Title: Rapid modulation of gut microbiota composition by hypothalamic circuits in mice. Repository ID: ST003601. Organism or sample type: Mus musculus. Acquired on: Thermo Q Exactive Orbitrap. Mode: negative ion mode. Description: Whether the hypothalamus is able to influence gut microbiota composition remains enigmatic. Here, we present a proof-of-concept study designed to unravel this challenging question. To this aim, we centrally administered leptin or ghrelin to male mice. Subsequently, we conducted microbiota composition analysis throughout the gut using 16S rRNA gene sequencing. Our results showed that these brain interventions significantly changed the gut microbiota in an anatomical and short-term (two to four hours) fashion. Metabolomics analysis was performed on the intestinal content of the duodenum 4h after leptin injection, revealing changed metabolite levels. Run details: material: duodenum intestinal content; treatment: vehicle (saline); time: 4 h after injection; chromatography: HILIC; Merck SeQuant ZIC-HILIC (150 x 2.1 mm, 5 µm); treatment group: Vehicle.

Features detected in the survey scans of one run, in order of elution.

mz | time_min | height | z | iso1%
91.0200 | 12.78 | 9.8e4 | - | -
96.0099 | 12.78 | 6.6e4 | - | -
388.0134 | 12.78 | 5.0e4 | - | -
248.0778 | 12.78 | 2.9e4 | - | -
179.0571 | 12.83 | 2.6e5 | - | -
276.1199 | 12.83 | 1.9e5 | - | -
295.0894 | 12.83 | 9.7e4 | - | -
312.1091 | 12.83 | 6.0e4 | - | -
121.0055 | 12.83 | 3.8e4 | - | -
159.9731 | 12.88 | 9.0e4 | - | -
160.8431 | 12.88 | 8.5e4 | - | -
118.0061 | 12.88 | 4.4e4 | - | -
139.0049 | 12.88 | 3.6e4 | - | -
165.0566 | 12.88 | 2.5e4 | - | -
116.9299 | 12.94 | 9.1e4 | - | -
235.9262 | 12.94 | 8.4e4 | - | -
203.9373 | 12.94 | 6.7e4 | - | -
334.1257 | 12.94 | 6.5e4 | - | -
260.0886 | 12.94 | 5.9e4 | - | -
245.9470 | 12.94 | 3.4e4 | - | -
186.9347 | 12.94 | 3.4e4 | - | -
220.9625 | 12.94 | 3.1e4 | - | -
301.1305 | 12.99 | 4.8e5 | - | -
395.1243 | 12.99 | 2.1e5 | - | -
562.2490 | 12.99 | 1.1e5 | - | -
91.0134 | 12.99 | 9.9e4 | - | -
273.0701 | 12.99 | 5.7e4 | - | -
63.9925 | 12.99 | 5.2e4 | - | -
290.0604 | 12.99 | 4.3e4 | - | -
69.0095 | 12.99 | 4.0e4 | - | -
194.9251 | 12.99 | 3.0e4 | - | -
156.0063 | 12.99 | 2.9e4 | - | -
304.2364 | 12.99 | 2.9e4 | - | -
131.0474 | 13.04 | 4.7e5 | - | -
68.9958 | 13.04 | 4.3e5 | - | -
437.2517 | 13.04 | 1.3e5 | - | -
232.9447 | 13.04 | 7.1e4 | - | -
210.9321 | 13.04 | 5.5e4 | - | -
500.2466 | 13.04 | 4.6e4 | - | -
240.9111 | 13.04 | 2.8e4 | - | -
401.2915 | 13.04 | 2.8e4 | - | -
183.0557 | 13.04 | 2.7e4 | - | -
188.9337 | 13.04 | 2.6e4 | - | -
96.9704 | 13.10 | 4.6e5 | - | -
235.9539 | 13.10 | 3.6e5 | - | -
132.8691 | 13.10 | 3.5e5 | - | -
86.0001 | 13.10 | 3.1e5 | - | -
129.9770 | 13.10 | 2.9e5 | - | -
233.0782 | 13.10 | 2.8e5 | - | -
276.1198 | 13.10 | 2.4e5 | - | -
218.9642 | 13.10 | 2.3e5 | - | -
248.9219 | 13.10 | 2.0e5 | - | -
254.0153 | 13.10 | 1.2e5 | - | -
102.9577 | 13.10 | 1.1e5 | - | -
119.9482 | 13.10 | 9.9e4 | - | -
248.9604 | 13.10 | 9.5e4 | - | -
130.9586 | 13.10 | 8.4e4 | - | -
306.1306 | 13.10 | 8.2e4 | - | -
413.1792 | 13.10 | 7.9e4 | - | -
339.1160 | 13.10 | 7.8e4 | - | -
333.1418 | 13.10 | 7.7e4 | - | -
187.8618 | 13.10 | 6.6e4 | - | -
189.8588 | 13.10 | 4.5e4 | - | -
144.0466 | 13.10 | 4.3e4 | - | -
200.0187 | 13.10 | 3.8e4 | - | -
237.9505 | 13.10 | 3.3e4 | - | -
145.0882 | 13.10 | 2.5e4 | - | -
140.9873 | 13.15 | 4.7e5 | - | -
91.0282 | 13.15 | 3.8e5 | - | -
175.0257 | 13.15 | 2.9e5 | - | -
164.9581 | 13.15 | 2.0e5 | - | -
180.9739 | 13.15 | 1.9e5 | - | -
182.9829 | 13.15 | 1.7e5 | - | -
172.9587 | 13.15 | 1.7e5 | - | -
232.9315 | 13.15 | 1.7e5 | - | -
317.1468 | 13.15 | 1.6e5 | - | -
268.0785 | 13.15 | 1.5e5 | - | -
317.1105 | 13.15 | 1.4e5 | - | -
208.9352 | 13.15 | 1.2e5 | - | -
157.0129 | 13.15 | 1.0e5 | - | -
136.8642 | 13.15 | 1.0e5 | - | -
133.0206 | 13.15 | 8.9e4 | - | -
72.9933 | 13.15 | 8.2e4 | - | -
363.1521 | 13.15 | 8.0e4 | - | -
162.9835 | 13.15 | 5.6e4 | - | -
258.9155 | 13.15 | 5.6e4 | - | -
181.9483 | 13.15 | 5.3e4 | - | -
183.0052 | 13.15 | 5.1e4 | - | -
233.9303 | 13.15 | 5.0e4 | - | -
116.9085 | 13.15 | 4.6e4 | - | -
174.0029 | 13.15 | 4.4e4 | - | -
82.9466 | 13.15 | 4.4e4 | - | -
159.9664 | 13.15 | 4.2e4 | - | -
236.9537 | 13.15 | 4.1e4 | - | -
189.9324 | 13.15 | 4.0e4 | - | -
162.0573 | 13.15 | 3.2e4 | - | -
316.9479 | 13.15 | 3.2e4 | - | -
124.0415 | 13.15 | 2.9e4 | - | -
171.0672 | 13.15 | 2.3e4 | - | -
246.1095 | 13.20 | 5.4e5 | - | -
202.0842 | 13.20 | 3.4e5 | - | -
232.0942 | 13.20 | 2.0e5 | - | -
399.2749 | 13.20 | 1.6e5 | 1 | 31
371.2667 | 13.20 | 1.3e5 | - | -
157.9773 | 13.20 | 1.2e5 | - | -
142.9762 | 13.20 | 1.2e5 | - | -
217.9923 | 13.20 | 9.9e4 | - | -
229.9375 | 13.20 | 9.1e4 | - | -
174.0418 | 13.20 | 4.3e4 | - | -
125.0257 | 13.20 | 3.5e4 | - | -
780.2476 | 13.20 | 3.2e4 | - | -
62.9853 | 13.20 | 2.7e4 | - | -
122.9769 | 13.20 | 2.3e4 | - | -
273.1201 | 13.26 | 2.2e5 | - | -
121.0307 | 13.26 | 2.1e5 | - | -
92.0107 | 13.26 | 1.0e5 | - | -
249.9422 | 13.26 | 5.8e4 | - | -
121.0056 | 13.26 | 3.7e4 | - | -
125.0005 | 13.26 | 3.6e4 | - | -
129.0326 | 13.26 | 2.5e4 | - | -
134.8663 | 13.31 | 1.7e5 | - | -
102.0205 | 13.31 | 5.0e4 | - | -
538.2982 | 13.36 | 5.4e5 | - | -
258.0382 | 13.36 | 3.2e5 | - | -
550.2977 | 13.36 | 9.9e4 | - | -
92.0107 | 13.36 | 9.7e4 | - | -
91.0136 | 13.42 | 1.5e5 | - | -
255.0098 | 13.42 | 6.0e4 | - | -
292.0719 | 13.47 | 3.5e5 | - | -
333.0591 | 13.47 | 2.8e5 | - | -
75.5269 | 13.47 | 2.7e5 | - | -
78.9584 | 13.47 | 1.5e5 | - | -
294.0696 | 13.47 | 1.2e5 | - | -
158.0833 | 13.47 | 6.1e4 | - | -
313.0983 | 13.47 | 3.9e4 | - | -
217.1198 | 13.47 | 3.9e4 | - | -
451.2701 | 13.47 | 2.9e4 | - | -
386.0334 | 13.52 | 4.1e5 | - | -
370.0886 | 13.52 | 3.4e5 | - | -
319.0909 | 13.52 | 2.7e5 | - | -
589.3353 | 13.52 | 2.5e5 | 1 | 30
78.9577 | 13.52 | 1.2e5 | - | -
354.0729 | 13.52 | 8.7e4 | - | -
395.2051 | 13.52 | 7.1e4 | - | -
386.0624 | 13.52 | 6.0e4 | - | -
512.2291 | 13.52 | 5.6e4 | - | -
273.0200 | 13.57 | 4.7e5 | 1 | 7
317.0102 | 13.57 | 1.9e5 | - | -
303.1306 | 13.57 | 8.9e4 | - | -
362.0505 | 13.57 | 4.7e4 | - | -
189.0887 | 13.57 | 3.6e4 | - | -
262.1041 | 13.63 | 2.1e5 | - | -
385.2570 | 13.63 | 1.6e5 | - | -
366.2148 | 13.63 | 1.2e5 | - | -
543.3142 | 13.63 | 1.1e5 | - | -
418.1582 | 13.63 | 3.2e4 | - | -
606.0739 | 13.68 | 4.2e5 | 1 | 25
202.0840 | 13.68 | 1.5e5 | - | -
454.3033 | 13.68 | 1.4e5 | 1 | 31
267.1458 | 13.68 | 1.2e5 | - | -
319.1259 | 13.68 | 1.0e5 | - | -
118.0240 | 13.68 | 7.4e4 | - | -
185.0938 | 13.68 | 3.7e4 | - | -
229.0052 | 13.73 | 9.0e4 | - | -
628.0580 | 13.73 | 6.7e4 | - | -
218.0787 | 13.79 | 5.0e5 | - | -
259.1045 | 13.79 | 4.1e5 | - | -
248.9219 | 13.79 | 1.7e5 | - | -
182.9980 | 13.79 | 1.3e5 | - | -
322.0447 | 13.79 | 1.0e5 | - | -
360.1528 | 13.79 | 5.3e4 | - | -
144.0466 | 13.79 | 4.7e4 | - | -
88.9886 | 13.79 | 3.4e4 | - | -
244.9855 | 13.79 | 2.4e4 | - | -
68.9958 | 13.84 | 4.2e5 | - | -
435.2364 | 13.84 | 3.6e5 | 1 | 18
180.9739 | 13.84 | 1.9e5 | - | -
289.1154 | 13.84 | 1.8e5 | - | -
164.9580 | 13.84 | 1.2e5 | - | -
169.0515 | 13.84 | 1.1e5 | - | -
229.0058 | 13.84 | 1.0e5 | - | -
114.9911 | 13.84 | 5.4e4 | - | -
514.2836 | 13.84 | 5.3e4 | - | -
232.9446 | 13.84 | 3.5e4 | - | -
238.0207 | 13.84 | 3.2e4 | - | -
138.0321 | 13.84 | 3.2e4 | - | -
286.9507 | 13.84 | 2.8e4 | - | -
185.0134 | 13.84 | 2.5e4 | - | -
372.1678 | 13.89 | 3.1e5 | - | -
187.9425 | 13.89 | 1.7e5 | - | -
157.0128 | 13.89 | 1.3e5 | - | -
217.9922 | 13.89 | 9.8e4 | - | -
96.0099 | 13.89 | 8.0e4 | - | -
258.9154 | 13.89 | 7.7e4 | - | -
113.0499 | 13.89 | 6.1e4 | - | -
226.9968 | 13.89 | 5.7e4 | - | -
236.0052 | 13.89 | 5.5e4 | - | -
240.9110 | 13.89 | 4.4e4 | - | -
221.9033 | 13.89 | 3.9e4 | - | -
181.9482 | 13.89 | 3.6e4 | - | -
194.9894 | 13.89 | 3.6e4 | - | -
313.9306 | 13.89 | 3.3e4 | - | -
124.0085 | 13.89 | 3.2e4 | - | -
191.0205 | 13.89 | 3.1e4 | - | -
121.0055 | 13.89 | 2.7e4 | - | -
232.0941 | 13.95 | 6.6e5 | - | -
292.1148 | 13.95 | 4.8e5 | 1 | 12
148.0449 | 13.95 | 3.9e5 | - | -
188.0685 | 13.95 | 3.0e5 | - | -
90.9803 | 13.95 | 2.8e5 | - | -
232.9315 | 13.95 | 1.8e5 | 1 | 18
83.0256 | 13.95 | 1.7e5 | - | -
295.0894 | 13.95 | 1.5e5 | - | -
182.9828 | 13.95 | 1.4e5 | - | -
420.1739 | 13.95 | 1.4e5 | - | -
88.0411 | 13.95 | 1.3e5 | - | -
136.8643 | 13.95 | 1.3e5 | - | -
159.9730 | 13.95 | 9.1e4 | - | -
229.9374 | 13.95 | 8.8e4 | - | -
135.9722 | 13.95 | 7.8e4 | - | -
417.1742 | 13.95 | 6.2e4 | - | -
140.0365 | 13.95 | 4.6e4 | - | -
267.9525 | 13.95 | 4.5e4 | - | -
118.0061 | 13.95 | 4.5e4 | - | -
90.9345 | 13.95 | 3.7e4 | - | -
69.0094 | 13.95 | 3.6e4 | - | -
245.9474 | 13.95 | 3.2e4 | - | -
172.9423 | 13.95 | 2.2e4 | - | -
235.9538 | 14.00 | 4.0e5 | - | -
91.0273 | 14.00 | 3.9e5 | - | -
175.0257 | 14.00 | 2.3e5 | - | -
187.8617 | 14.00 | 1.6e5 | - | -
248.9604 | 14.00 | 1.1e5 | - | -
301.1306 | 14.00 | 9.5e4 | - | -
248.0776 | 14.00 | 6.6e4 | - | -
236.9535 | 14.00 | 4.7e4 | - | -
114.0573 | 14.00 | 4.6e4 | - | -
62.9853 | 14.00 | 3.5e4 | - | -
316.9484 | 14.00 | 3.4e4 | - | -
188.9825 | 14.00 | 3.3e4 | - | -
72.0091 | 14.00 | 3.3e4 | - | -
164.0295 | 14.00 | 3.2e4 | - | -
183.0555 | 14.00 | 2.7e4 | - | -
68.9958 | 14.06 | 4.3e5 | - | -
129.9769 | 14.06 | 3.8e5 | - | -
245.0890 | 14.06 | 3.0e5 | - | -
86.0000 | 14.06 | 2.8e5 | - | -
160.8430 | 14.06 | 2.5e5 | - | -
357.2507 | 14.06 | 2.4e5 | 1 | 15
162.8402 | 14.06 | 2.4e5 | - | -
172.9587 | 14.06 | 1.3e5 | - | -
189.8587 | 14.06 | 1.1e5 | - | -
254.0153 | 14.06 | 1.0e5 | - | -
338.1836 | 14.06 | 6.7e4 | - | -
73.0296 | 14.06 | 5.3e4 | - | -
105.0204 | 14.11 | 6.5e5 | - | -
399.0463 | 14.11 | 1.4e5 | - | -
349.1367 | 14.11 | 1.0e5 | - | -
102.0205 | 14.11 | 7.3e4 | - | -
107.9951 | 14.11 | 4.8e4 | - | -
181.0377 | 14.11 | 4.0e4 | - | -
295.2279 | 14.11 | 3.8e4 | - | -
116.9085 | 14.11 | 3.8e4 | - | -
173.0829 | 14.11 | 3.3e4 | - | -
218.0786 | 14.16 | 5.0e5 | - | -
377.1312 | 14.16 | 2.4e5 | - | -
458.2979 | 14.16 | 2.2e5 | - | -
385.2568 | 14.16 | 5.2e4 | - | -
215.1404 | 14.16 | 2.7e4 | - | -
210.0706 | 14.16 | 2.5e4 | - | -
542.1944 | 14.22 | 1.5e5 | - | -
361.1915 | 14.22 | 1.3e5 | - | -
612.3737 | 14.22 | 1.2e5 | - | -
140.0130 | 14.22 | 8.1e4 | - | -
482.2368 | 14.22 | 7.1e4 | - | -
174.0999 | 14.22 | 5.5e4 | - | -
91.9909 | 14.22 | 4.9e4 | - | -
145.9428 | 14.22 | 3.3e4 | - | -
122.9769 | 14.22 | 3.2e4 | - | -
543.2884 | 14.27 | 2.4e5 | - | -
565.0478 | 14.27 | 8.8e4 | - | -
376.1476 | 14.27 | 5.4e4 | - | -
235.9263 | 14.27 | 5.0e4 | - | -
185.0131 | 14.27 | 3.9e4 | - | -
168.9821 | 14.27 | 3.3e4 | - | -
186.9345 | 14.27 | 2.8e4 | - | -
90.9805 | 14.32 | 3.2e5 | - | -
112.9385 | 14.32 | 1.5e5 | - | -
197.9639 | 14.32 | 7.9e4 | - | -
368.1942 | 14.32 | 4.9e4 | - | -
207.9192 | 14.32 | 3.9e4 | - | -
180.9006 | 14.32 | 3.4e4 | - | -
127.9405 | 14.32 | 2.6e4 | - | -
140.9873 | 14.38 | 5.4e5 | - | -
68.9958 | 14.38 | 4.0e5 | - | -
157.9772 | 14.38 | 1.2e5 | - | -
208.9352 | 14.38 | 1.2e5 | - | -
182.9977 | 14.38 | 1.2e5 | - | -
119.9482 | 14.38 | 1.1e5 | - | -
142.9828 | 14.38 | 9.9e4 | - | -
189.9323 | 14.38 | 9.2e4 | - | -
130.9585 | 14.38 | 8.8e4 | - | -
203.9373 | 14.38 | 8.3e4 | - | -
174.0029 | 14.38 | 7.3e4 | - | -
210.9320 | 14.38 | 5.7e4 | - | -
214.8804 | 14.38 | 5.4e4 | - | -
249.9423 | 14.38 | 4.7e4 | - | -
84.9436 | 14.38 | 4.5e4 | - | -
115.0161 | 14.38 | 4.4e4 | - | -
144.0465 | 14.38 | 3.0e4 | - | -
170.8717 | 14.38 | 2.5e4 | - | -
91.0278 | 14.43 | 4.0e5 | - | -
267.1458 | 14.43 | 3.7e5 | - | -
338.1833 | 14.43 | 2.7e5 | - | -
102.9577 | 14.43 | 9.1e4 | - | -
91.0209 | 14.43 | 6.6e4 | - | -
181.9386 | 14.43 | 5.1e4 | - | -
164.9484 | 14.43 | 4.8e4 | - | -
143.0723 | 14.43 | 3.4e4 | - | -
285.1024 | 14.49 | 2.6e5 | - | -
90.9823 | 14.49 | 2.5e5 | - | -
605.2144 | 14.49 | 1.3e5 | - | -
245.0889 | 14.49 | 1.3e5 | - | -
194.9250 | 14.49 | 3.6e4 | - | -
295.2276 | 14.49 | 2.3e4 | - | -
135.0197 | 14.54 | 1.2e5 | - | -
182.9808 | 14.54 | 1.0e5 | - | -
243.0626 | 14.54 | 3.6e4 | - | -
451.2699 | 14.54 | 3.4e4 | - | -
273.0198 | 14.59 | 3.4e5 | - | -
306.0413 | 14.59 | 5.3e4 | - | -
507.1171 | 14.59 | 5.1e4 | - | -
220.9628 | 14.59 | 4.2e4 | - | -
78.9573 | 14.59 | 3.5e4 | - | -
411.1302 | 14.65 | 6.3e5 | 1 | 9
90.9802 | 14.65 | 3.2e5 | - | -
218.0359 | 14.65 | 2.2e5 | - | -
122.9865 | 14.65 | 1.6e5 | - | -
594.1958 | 14.65 | 1.6e5 | - | -
274.0693 | 14.65 | 1.3e5 | - | -
317.0100 | 14.65 | 1.2e5 | - | -
78.9583 | 14.65 | 6.9e4 | - | -
428.1204 | 14.65 | 5.9e4 | - | -
255.0097 | 14.65 | 5.5e4 | - | -
229.0617 | 14.65 | 4.1e4 | - | -
124.0415 | 14.65 | 3.5e4 | - | -
401.1014 | 14.65 | 3.5e4 | - | -
90.9941 | 14.70 | 1.3e5 | - | -
472.2517 | 14.70 | 1.3e5 | - | -
479.1175 | 14.70 | 1.1e5 | - | -
357.2256 | 14.70 | 6.7e4 | - | -
137.1057 | 14.70 | 4.7e4 | - | -
177.0412 | 14.70 | 3.7e4 | - | -
426.2719 | 14.75 | 3.3e5 | - | -
296.9814 | 14.75 | 1.3e5 | - | -
220.0327 | 14.75 | 6.9e4 | - | -
103.0048 | 14.75 | 5.4e4 | - | -
149.0477 | 14.75 | 5.3e4 | - | -
662.1844 | 14.75 | 3.9e4 | - | -
158.0581 | 14.81 | 4.7e5 | - | -
91.0274 | 14.81 | 4.4e5 | - | -
267.1458 | 14.81 | 3.7e5 | - | -
245.0543 | 14.81 | 2.6e5 | - | -
296.0514 | 14.81 | 2.3e5 | - | -
113.0563 | 14.81 | 2.2e5 | - | -
71.0139 | 14.81 | 1.8e5 | - | -
91.0148 | 14.81 | 1.6e5 | - | -
91.0189 | 14.81 | 9.0e4 | - | -
381.1890 | 14.81 | 8.5e4 | - | -
364.0390 | 14.81 | 5.8e4 | - | -
373.9945 | 14.81 | 4.1e4 | - | -
155.0473 | 14.86 | 1.2e5 | - | -
403.3071 | 14.86 | 5.2e4 | - | -
146.9671 | 14.91 | 6.4e5 | - | -
253.1305 | 14.91 | 4.1e5 | - | -
129.9769 | 14.91 | 2.3e5 | - | -
709.3660 | 14.91 | 1.1e5 | - | -
90.9891 | 14.91 | 6.4e4 | - | -
164.9580 | 14.91 | 2.6e4 | - | -
98.0256 | 14.97 | 4.3e4 | - | -
173.0099 | 14.97 | 4.1e4 | - | -
215.1403 | 14.97 | 3.8e4 | - | -
280.0259 | 15.02 | 3.5e5 | - | -
134.8662 | 15.02 | 2.6e5 | - | -
187.9425 | 15.02 | 1.6e5 | - | -
232.9316 | 15.02 | 1.4e5 | - | -
229.9374 | 15.02 | 8.6e4 | - | -
348.0139 | 15.02 | 8.3e4 | - | -
191.0204 | 15.02 | 5.5e4 | - | -
194.0829 | 15.02 | 4.8e4 | - | -
216.9097 | 15.07 | 7.0e5 | - | -
174.9382 | 15.07 | 5.0e5 | - | -
132.8690 | 15.07 | 4.5e5 | - | -
164.9484 | 15.07 | 4.1e5 | - | -
98.9568 | 15.07 | 4.0e5 | - | -
181.9385 | 15.07 | 1.7e5 | - | -
196.8856 | 15.07 | 9.5e4 | - | -
275.0075 | 15.07 | 7.5e4 | - | -
88.9886 | 15.07 | 7.3e4 | - | -
233.9303 | 15.07 | 4.6e4 | - | -
